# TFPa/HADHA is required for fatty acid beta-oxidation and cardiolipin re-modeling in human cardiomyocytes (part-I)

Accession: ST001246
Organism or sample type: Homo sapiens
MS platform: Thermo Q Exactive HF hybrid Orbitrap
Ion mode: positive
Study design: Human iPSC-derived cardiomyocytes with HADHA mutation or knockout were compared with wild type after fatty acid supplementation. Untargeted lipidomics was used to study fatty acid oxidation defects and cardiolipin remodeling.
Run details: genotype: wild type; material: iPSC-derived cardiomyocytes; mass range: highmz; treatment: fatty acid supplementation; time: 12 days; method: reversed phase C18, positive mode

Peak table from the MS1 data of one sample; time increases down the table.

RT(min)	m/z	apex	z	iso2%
4.34	1841.0124	6.4e4	1	58
4.34	1368.7714	5.2e4	2	-
4.34	1822.0295	4.2e4	2	-
4.34	1379.7668	4.0e4	2	-
4.34	1376.7585	3.6e4	1	-
4.35	1706.0726	3.4e5	1	61
4.35	1787.1188	3.0e5	1	58
4.35	1638.0653	3.0e5	1	28
4.35	1529.0789	2.5e5	1	53
4.35	1462.0751	1.9e5	1	-
4.35	1553.0758	1.6e5	1	34
4.35	1684.0900	1.3e5	1	-
4.35	1730.0691	1.3e5	1	-
4.35	1723.0890	1.2e5	-	-
4.35	1669.0537	1.1e5	1	86
4.35	1435.0567	9.8e4	-	-
4.35	1503.0632	9.6e4	1	53
4.35	1484.0679	8.5e4	1	50
4.35	1332.9794	8.1e4	2	-
4.35	1579.0977	7.8e4	1	-
4.35	1620.0627	7.1e4	1	40
4.35	1384.5198	6.5e4	1	-
4.35	1576.0655	6.3e4	1	-
4.35	1737.5455	5.6e4	-	-
4.35	1689.0870	5.4e4	-	-
4.35	1419.0867	5.2e4	1	-
4.35	1565.0608	4.9e4	1	-
4.35	1794.5268	4.9e4	-	-
4.35	1770.5354	4.9e4	-	-
4.35	1540.3763	4.9e4	-	-
4.35	1754.0447	4.7e4	-	-
4.35	1791.5513	4.6e4	-	-
4.35	1749.0355	4.4e4	-	-
4.35	1604.0957	4.3e4	-	-
4.35	1588.0469	3.9e4	1	-
4.35	1665.0989	8.3e4	1	55
4.35	1526.0462	4.2e4	-	-
4.35	1272.8106	4.0e4	-	-
4.35	1294.2764	6.5e4	1	-
4.35	1292.2712	4.3e4	-	-
4.36	1637.0626	2.8e5	-	-
4.36	1510.0845	2.6e5	1	49
4.36	1210.7501	1.8e5	1	-
4.36	1551.0598	1.3e5	1	-
4.36	1434.0545	9.5e4	-	-
4.36	1686.0972	7.6e4	-	-
4.36	1732.0631	5.6e4	1	-
4.36	1436.0556	5.3e4	-	-
4.36	1783.5353	4.6e4	-	-
4.36	1603.0900	4.2e4	-	-
4.36	1745.5326	4.1e4	-	-
4.36	1385.0196	3.9e4	-	-
4.36	1736.5389	3.6e4	-	-
4.36	1323.7588	4.0e4	2	-
4.36	1587.0415	3.8e4	-	-
4.36	1723.0564	4.9e4	-	-
4.37	1209.7472	2.7e5	-	-
4.37	1265.7112	2.0e5	1	30
4.37	1659.0529	1.6e5	1	47
4.37	1728.0541	1.4e5	1	-
4.37	1560.0994	1.1e5	1	69
4.37	1250.9109	9.1e4	-	-
4.37	1294.7789	8.9e4	1	-
4.37	1687.0846	8.8e4	1	-
4.37	1786.9986	8.4e4	-	-
4.37	1710.0708	7.0e4	1	-
4.37	1753.0459	6.1e4	-	-
4.37	1249.9583	5.5e4	1	-
4.37	1244.7840	5.5e4	1	-
4.37	1612.0463	5.1e4	-	-
4.37	1688.5261	4.0e4	-	-
4.37	1747.5357	4.0e4	2	-
4.37	1799.0273	4.0e4	-	-
4.37	1233.7668	3.9e4	1	91
4.37	1273.8124	3.9e4	-	-
4.37	1346.9578	3.6e4	-	-
4.37	1749.5269	3.6e4	2	-
4.37	1581.0998	3.6e4	-	-
4.37	1733.5248	4.0e4	-	-
4.37	1802.0206	3.9e4	-	-
4.37	1833.0073	3.7e4	-	-
4.37	1866.9734	3.6e4	-	-
4.37	1739.0179	4.8e4	1	65
4.37	1572.8685	4.4e4	-	-
4.37	1735.5373	3.5e4	-	-
4.38	1573.0420	3.9e4	-	-
4.38	1307.6981	1.4e5	1	66
4.38	1769.0852	7.7e4	-	-
4.38	1271.7170	4.7e4	1	-
4.38	1757.0207	3.7e4	1	-
4.39	1790.0609	6.8e4	-	-
4.39	1613.0653	5.9e4	1	-
4.39	1636.0537	4.1e4	-	-
4.41	1788.0485	4.9e4	1	-
4.41	1363.0094	4.5e4	-	-
4.41	1745.0720	4.6e4	-	-
4.41	1664.0929	4.9e4	-	-
4.41	1362.0077	4.6e4	2	-
4.44	1219.7298	4.6e4	1	33
4.46	1267.7490	4.0e4	-	-
